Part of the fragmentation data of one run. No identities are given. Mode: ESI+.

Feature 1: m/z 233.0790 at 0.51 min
88.0393/4
105.0338/4
124.0363/4
124.0735/4
157.0318/5
157.9949/5
174.9052/6
177.0504/7
188.9205/3
189.0775/4
191.0382/4
192.0560/5
215.0204/4
215.1122/4
218.0694/5
220.0790/5
233.0800/100

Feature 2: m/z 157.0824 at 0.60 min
78.9965/6
84.0786/5
97.0250/6
106.9915/10
112.0760/21
112.1135/11
114.9685/13
115.9627/5
125.0025/14
126.0532/6
131.9755/5
140.0696/7
145.9803/7
146.9595/5
150.9703/4
152.9958/4
157.0843/100

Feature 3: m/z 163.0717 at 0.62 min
95.0471/13
105.0326/100
127.0761/11
139.9842/10
148.0421/17

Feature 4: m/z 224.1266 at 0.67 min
97.9716/5
101.0600/7
105.0340/7
121.0288/27
124.0094/4
127.0719/4
136.9345/7
140.0766/6
147.0294/5
162.0504/4
165.0554/100
170.0156/7
180.1769/5
188.0925/7
203.0750/6
207.0188/5
220.0201/5
224.1256/37

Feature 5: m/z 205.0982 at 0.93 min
77.0383/6
132.0804/5
133.0627/7
142.0627/4
144.0791/8
146.0412/4
146.0602/23
146.9498/6
147.0614/4
148.0845/5
159.0963/7
170.0625/5
171.0605/4
182.0714/6
188.0695/100
189.0721/20
205.0967/18

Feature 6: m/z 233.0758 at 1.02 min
105.0296/3
107.0857/7
130.0902/3
139.9993/3
150.0938/3
153.0533/5
174.0951/3
174.9874/3
187.0264/3
193.0403/3
197.0110/5
209.0676/11
210.0697/5
216.0278/4
233.0790/100

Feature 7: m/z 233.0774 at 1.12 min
105.0328/25
106.0281/4
107.0862/5
126.0559/3
129.0486/6
155.0736/3
159.1045/4
160.9742/3
197.0147/6
201.0004/3
205.0622/3
207.0281/3
209.0653/7
210.0728/4
215.0201/4
218.0143/5
219.9962/4
233.0777/100

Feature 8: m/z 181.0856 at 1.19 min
97.9692/4
115.9776/4
123.0450/3
131.9785/3
141.8894/4
141.9564/7
153.9668/4
156.0787/4
157.9780/6
159.9749/11
164.0690/3
165.0150/3
168.0745/5
177.9765/5
181.0830/100

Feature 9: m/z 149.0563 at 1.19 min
77.0395/3
81.0718/2
99.0004/1
99.0778/2
105.0325/25
106.0368/1
130.0068/1
132.0068/1
134.0461/2
138.0463/2
149.0597/100

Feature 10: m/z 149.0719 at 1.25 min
77.0090/8
97.9937/6
104.0152/7
105.0332/100
106.0377/8
113.0189/9
113.9586/5
116.0326/9
117.8904/8
121.9605/6
121.9991/6
134.0408/9
139.0132/11
139.0594/10

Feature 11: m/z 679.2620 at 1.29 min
109.8462/4
149.0593/3
271.0218/4
277.9218/3
330.6540/3
337.1047/25
338.1037/8
365.1344/100
366.1411/15
367.1441/7
369.1667/4
393.0894/4
577.8805/3
581.8405/3
589.7143/4
604.6251/3
632.8597/4
662.8696/3

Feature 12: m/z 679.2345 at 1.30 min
139.1703/2
145.0241/2
186.0733/2
207.1470/4
215.0648/2
243.0908/4
278.8682/2
337.0346/5
337.1068/39
338.1057/9
365.1375/100
366.1385/14
367.1382/2
383.4380/2
391.0895/2
428.9144/2
443.2874/2
566.9841/2

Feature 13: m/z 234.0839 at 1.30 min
132.9300/28
136.0036/26
147.0524/37
160.9919/68
180.0336/27
181.0356/28
191.0102/27
199.1326/38
207.0515/31
211.0265/19
216.0314/21
224.0517/37
230.7514/27
234.0840/100

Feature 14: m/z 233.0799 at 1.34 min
105.0332/9
133.0595/5
139.8203/7
145.0734/4
149.0644/5
165.0323/5
197.0120/4
202.1159/5
209.0648/11
213.9481/5
215.0216/9
215.1275/4
218.0685/14
220.0764/8
221.1084/5
225.0696/6
229.0272/4
233.0782/100

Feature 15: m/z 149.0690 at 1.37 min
98.0573/7
105.0317/100
105.0538/8
106.0440/13
108.9872/8
135.9941/9

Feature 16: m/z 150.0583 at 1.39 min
80.9871/6
98.9970/16
104.0094/15
105.0339/100
108.9882/8
122.0175/10
123.0737/8
127.9578/7
132.0005/15

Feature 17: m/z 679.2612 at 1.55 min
105.0325/2
139.0408/2
223.0974/3
337.1038/60
337.2056/4
338.1109/15
345.9860/3
365.0881/7
365.1353/100
365.2559/2
366.1395/35
367.1401/5
368.1491/3
385.0692/2
486.3429/3
524.5377/3
566.8635/3
617.1757/3

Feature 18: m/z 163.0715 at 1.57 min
97.0636/23
105.0335/100
106.0382/41
127.0313/20
139.0312/28
139.9872/17
141.0323/28
149.0495/55
152.8976/18

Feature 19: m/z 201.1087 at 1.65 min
95.0819/5
97.0634/8
99.0437/9
105.0322/9
119.0891/7
137.0895/6
137.9601/7
139.9646/6
152.0588/5
157.0286/5
165.0046/5
165.0800/7
165.1259/5
176.9794/14
177.9630/9
179.1212/9
183.1002/31
201.1081/100

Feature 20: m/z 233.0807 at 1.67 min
105.0327/18
141.0694/11
160.9885/5
161.0777/4
181.1181/4
190.0984/3
191.9886/7
201.0419/5
205.0351/7
209.0622/10
213.9236/6
216.0215/4
217.0871/7
233.0792/100

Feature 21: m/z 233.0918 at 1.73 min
105.0342/97
106.9385/23
110.0697/32
121.0651/46
132.0509/30
143.0178/25
157.0631/39
160.9909/39
209.0693/46
213.7971/34
214.1502/27
215.0277/34
218.0740/100
221.1350/22
228.9606/22

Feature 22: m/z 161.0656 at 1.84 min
97.9639/8
117.9753/10
123.0414/9
135.0839/5
138.0444/10
148.0585/15
159.0005/7
161.0669/100

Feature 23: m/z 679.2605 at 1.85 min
143.0692/8
186.0848/3
209.0468/3
337.1057/64
338.1060/15
339.1208/2
340.1329/3
343.1415/4
365.1364/100
366.1414/29
408.7678/3
480.1318/3
481.1147/3
511.0007/2
535.0779/3
546.1036/3
629.2122/3
645.1077/3

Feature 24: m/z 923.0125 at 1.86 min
229.9232/9
247.9330/23
250.9113/7
299.9272/6
319.9345/19
321.9270/17
339.9389/10
453.9500/6
545.9645/8
563.9729/7
565.9607/23
566.9574/6
655.9751/6
657.9682/7
677.9767/46
789.9901/58
790.9940/9
923.0121/100

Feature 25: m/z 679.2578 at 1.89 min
143.0698/5
161.0789/2
163.0801/2
185.0890/3
279.1477/2
337.1037/41
338.1141/10
349.1056/2
365.1365/100
366.1032/2
366.1388/25
412.0638/2
460.6873/2
473.4546/2
523.6362/2
524.1409/2
643.7679/2
677.3097/2

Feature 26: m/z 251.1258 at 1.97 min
116.9633/6
135.0820/6
140.0002/8
163.0284/6
174.0165/9
177.0790/10
198.9255/7
205.0802/9
213.0415/9
227.0347/8
251.1229/100

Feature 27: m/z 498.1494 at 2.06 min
87.0436/12
125.0625/10
133.0473/14
153.0555/10
185.0814/100
186.0521/8
189.0103/7
194.0573/8
197.0815/13
209.0796/8
227.0908/21
259.0650/11
268.0687/9
281.1026/12
317.0879/13
317.1238/14
453.1307/9
498.1518/70

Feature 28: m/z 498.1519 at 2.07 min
133.0479/6
153.0534/15
154.0615/15
185.0820/100
186.0848/10
197.0797/6
209.0838/26
227.0918/13
229.0666/9
259.0751/8
275.0717/8
281.0931/6
311.1165/7
317.0512/6
317.1293/15
337.1028/7
369.1286/7
498.1513/73

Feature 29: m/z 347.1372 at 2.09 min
103.0442/9
125.0601/13
153.0519/11
154.0636/19
170.0365/8
185.0798/100
186.0855/14
190.0446/9
211.0743/9
212.0721/9
220.0543/12
225.0680/9
233.0963/8
241.0533/9
287.0814/10
301.1405/11
311.1339/14
331.1172/9

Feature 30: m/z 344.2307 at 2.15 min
89.0584/7
105.0337/27
118.0924/3
133.0853/7
163.0764/100
164.0753/8
165.0834/5
185.0902/4
197.1578/3
215.0206/4
217.1039/4
231.1025/3
234.0832/3
239.0031/3
312.9583/3
327.2009/17
332.2239/3
344.2272/6

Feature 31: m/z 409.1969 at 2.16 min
176.0178/13
185.0776/10
197.0123/12
217.0175/9
225.0996/9
247.0881/8
254.0408/8
282.0425/8
294.9778/7
337.0801/8
339.2226/12
361.1275/11
375.1692/11
384.1300/8
391.1034/8
391.1902/43
407.1808/9
409.2027/100

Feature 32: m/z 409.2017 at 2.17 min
105.0722/6
112.0539/6
133.1029/6
149.0574/9
205.0294/6
205.0817/6
235.1097/7
238.7876/6
243.0544/6
249.0699/6
265.0232/6
339.1564/6
350.9879/7
388.8425/6
391.1967/19
393.1900/13
407.1922/8
409.2017/100

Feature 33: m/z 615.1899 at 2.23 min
89.0609/2
172.0809/2
280.0962/2
293.8681/2
301.0744/13
302.0776/5
302.1397/2
305.1279/2
307.1253/2
337.1035/100
338.1062/20
339.1210/2
371.0602/2
373.0749/2
380.0012/2
406.0195/2
409.1788/2
462.1212/2

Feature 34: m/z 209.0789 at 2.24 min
105.0346/7
107.0856/7
130.0767/8
143.9924/6
145.0493/8
146.1823/11
149.0600/7
151.0956/9
168.9393/7
173.0051/7
184.9656/7
185.0245/7
185.0535/7
187.0243/10
196.1212/9
197.0113/7
197.0929/11
209.0808/100

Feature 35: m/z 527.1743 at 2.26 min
162.0400/8
178.0540/7
219.1193/7
259.0839/7
260.0562/9
283.1482/11
334.0929/11
337.1054/33
338.1093/16
351.1462/7
365.6949/12
372.3500/9
430.1509/9
435.7137/7
448.1109/10
508.2109/8
525.2267/12
527.1771/100

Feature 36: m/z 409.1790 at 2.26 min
155.0772/9
165.0323/10
165.1316/8
201.0056/8
241.0868/12
243.0755/9
263.1415/8
273.0771/9
303.1192/10
329.8362/8
337.0831/8
357.2300/9
359.2450/9
385.1222/8
389.2057/10
391.1953/11
407.1907/13
409.1850/100

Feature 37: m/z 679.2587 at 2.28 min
112.1159/3
149.0555/3
218.0301/3
225.8990/3
330.0551/4
337.1049/51
338.1096/19
365.1340/100
365.3560/3
366.1407/16
367.1425/5
388.8976/3
451.0485/4
463.5187/3
464.9860/4
512.2074/3
542.0815/4
573.0858/3

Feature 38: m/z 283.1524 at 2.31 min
105.0337/6
151.0399/4
153.0673/5
174.9864/4
181.0615/4
197.0100/5
197.0869/5
222.0872/4
223.1515/4
231.9921/6
240.1261/4
244.0585/6
245.0784/4
264.0856/6
265.1328/9
273.1025/5
276.8926/5
283.1512/100

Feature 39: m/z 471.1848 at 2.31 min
159.0826/8
164.0694/7
167.1062/9
181.0519/10
198.0150/8
229.0913/7
234.0817/9
279.1515/8
291.0430/7
309.9507/11
331.1270/7
331.4046/11
336.1025/8
344.1204/7
348.0990/7
399.1231/7
423.8632/8
471.1895/100

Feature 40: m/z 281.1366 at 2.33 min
118.9209/5
136.0826/7
149.9877/5
163.1073/5
174.8840/7
179.0788/6
180.0894/5
214.1218/5
237.0935/5
247.1381/7
251.1039/5
256.9490/7
259.1436/5
262.0279/6
263.1021/9
265.1448/13
279.0920/5
281.1374/100

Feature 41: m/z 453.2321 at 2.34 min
107.0488/7
147.0718/7
151.0268/7
192.0755/8
194.0385/7
220.8470/8
249.0621/8
255.0232/7
272.1131/8
278.1059/8
286.0909/6
331.6613/8
387.1135/8
403.1129/8
435.2201/56
436.2294/14
451.2224/16
453.2339/100

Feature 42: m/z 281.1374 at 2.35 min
84.0834/13
95.0450/14
109.9966/13
123.9965/15
140.0285/10
149.0574/14
160.0566/13
180.1384/17
200.9895/14
207.1053/14
215.0263/13
221.0710/12
238.8833/13
257.0856/14
265.1455/18
277.0618/15
279.0836/20
281.1355/100

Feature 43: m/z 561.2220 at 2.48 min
195.0345/3
213.0433/19
217.0395/2
231.0535/38
232.0583/10
249.0651/52
250.0655/5
251.0871/2
262.0575/2
305.1111/3
337.1029/10
387.1322/100
388.1351/20
389.1252/3
389.1450/3
405.1444/14
407.1386/3
527.1623/3

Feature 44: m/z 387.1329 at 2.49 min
140.9978/6
151.0064/5
157.0822/5
186.1732/5
195.0364/12
211.0831/6
213.0427/32
231.0542/82
234.0710/6
249.0645/69
250.0687/10
272.0866/5
317.0611/7
317.1008/6
368.1658/6
385.1316/10
385.2186/7
387.1321/100

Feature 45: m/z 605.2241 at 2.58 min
197.0572/11
258.9867/11
287.0166/12
288.0256/15
291.1247/11
293.1328/13
319.1185/11
321.1341/12
323.1166/12
337.1049/14
365.1327/19
366.1344/30
482.6978/14
515.7217/12
567.7593/13
594.2651/12
603.2910/11
605.2288/100

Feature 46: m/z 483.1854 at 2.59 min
122.0991/6
149.1036/6
172.1192/6
173.1120/6
190.0600/12
205.0877/12
221.0174/6
244.1132/6
254.1424/6
279.0784/6
283.0944/10
307.1063/6
321.1244/7
332.1097/6
353.1320/6
399.0856/7
402.9218/10
481.2607/100

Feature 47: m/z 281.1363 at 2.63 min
95.0806/8
100.0532/12
105.0296/9
111.0798/10
117.9792/9
142.0429/10
165.0895/14
180.1371/9
207.1089/9
208.0582/7
213.1142/12
231.0704/10
233.0742/10
234.1462/9
235.0642/8
265.1558/8
279.0912/9
281.1362/100

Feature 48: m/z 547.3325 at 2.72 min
89.0594/100
125.0604/12
133.0868/92
133.9683/12
177.1124/52
178.1133/18
197.0786/14
233.0823/34
265.1413/14
265.1628/13
337.1039/78
338.1066/19
396.1876/13
503.3023/12
526.9999/16
545.2028/16
545.2628/14
547.3279/96

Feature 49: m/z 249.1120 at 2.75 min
116.0582/6
131.0525/5
140.0301/6
158.1188/6
160.0530/6
170.0691/5
186.1558/7
187.0193/6
189.0916/9
190.0760/6
194.0886/8
201.0529/5
213.1315/6
217.0498/6
219.1011/10
230.1101/11
231.1358/7
249.1099/100

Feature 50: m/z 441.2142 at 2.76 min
98.0607/10
115.0896/8
157.1068/11
177.0569/3
177.1113/7
181.0674/4
225.0906/18
231.1417/4
251.0770/4
255.0398/4
259.0508/3
267.1041/9
285.1092/9
322.1215/4
389.0804/4
391.2489/4
439.1947/5
441.2159/100

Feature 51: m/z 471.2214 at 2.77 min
111.0493/10
115.0853/15
164.0633/9
200.0717/11
208.0331/10
211.0447/10
211.0759/9
255.1045/28
297.1139/11
302.1721/10
303.1306/10
315.1221/20
317.1241/13
318.9914/11
361.2654/10
456.1930/10
469.2715/22
471.2214/100

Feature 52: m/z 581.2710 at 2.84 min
228.1501/1
261.0407/3
263.0517/1
265.0795/1
265.1416/1
267.0396/1
267.1573/100
268.1600/10
269.1689/2
270.1618/2
299.0717/1
317.0716/3
323.4019/1
336.3376/1
337.1027/11
402.1079/1
578.1683/1
578.1987/2

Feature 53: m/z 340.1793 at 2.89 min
83.0567/4
98.9832/5
105.0275/5
110.9930/4
149.0933/4
151.0829/4
163.0309/4
163.0761/23
163.1031/4
185.0791/4
297.0999/5
303.1371/4
308.1088/6
316.1615/4
338.0417/8
338.1089/100
338.2043/5
340.1777/48

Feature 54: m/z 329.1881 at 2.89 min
123.0422/8
131.0267/8
139.0550/8
141.8663/8
144.0607/9
149.0601/100
155.0972/9
188.1033/9
212.0759/9
229.0740/10
249.1012/8
269.0343/8
281.0864/8
282.0840/10
288.1197/8
295.0966/11
305.0232/8
311.0845/13

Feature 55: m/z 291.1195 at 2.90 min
105.0340/8
114.9958/7
135.1143/6
153.0203/6
163.0798/8
175.0755/6
176.0347/8
192.0756/10
193.0798/8
201.0729/7
206.0502/10
218.1195/6
261.0656/5
271.1634/10
274.1818/6
275.1602/7
283.0262/5
291.1205/100

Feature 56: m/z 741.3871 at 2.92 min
133.0837/4
179.0692/4
190.0592/4
233.0508/6
261.1166/4
285.1305/4
378.0546/5
395.1151/4
402.2283/4
417.0904/4
423.2238/4
456.1992/4
581.4194/4
588.0639/4
596.6671/4
619.1772/4
725.9234/5
741.3874/100

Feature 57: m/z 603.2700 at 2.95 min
171.0307/1
209.0490/6
227.0596/20
228.0604/2
245.0702/38
246.0732/3
247.0727/2
263.0807/45
264.0840/5
281.0917/2
415.1646/100
416.1669/21
417.1687/5
433.1754/7

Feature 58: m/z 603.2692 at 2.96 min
179.0374/1
209.0495/6
210.0507/1
227.0586/16
228.0612/2
245.0703/37
246.0754/2
263.0811/42
264.0840/4
265.0829/1
281.0948/2
415.1639/100
416.1676/18
417.1677/4
419.1567/1
433.1736/6

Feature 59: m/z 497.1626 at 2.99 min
137.0636/10
149.0297/9
187.1154/8
197.0069/9
226.1455/9
233.0773/8
241.0939/8
255.1108/11
283.0871/8
307.1554/17
333.1604/11
337.1137/13
347.0276/8
378.1637/8
390.0984/9
407.6747/9
495.2348/10
497.1588/100

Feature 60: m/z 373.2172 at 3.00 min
84.0825/9
89.0587/37
109.1025/12
133.0841/17
135.1176/17
137.0945/19
144.0777/11
149.0586/11
151.1465/11
155.1004/13
166.0872/23
177.1104/14
179.0740/9
188.0968/9
193.1591/25
199.1222/15
211.1686/100
212.1697/9

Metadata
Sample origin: Homo sapiens
Instrument: maXis
Preparation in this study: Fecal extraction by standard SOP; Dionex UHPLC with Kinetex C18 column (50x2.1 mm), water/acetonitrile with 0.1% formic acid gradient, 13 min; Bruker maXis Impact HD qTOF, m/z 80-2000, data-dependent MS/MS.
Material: feces
Title: Danone fermentation study
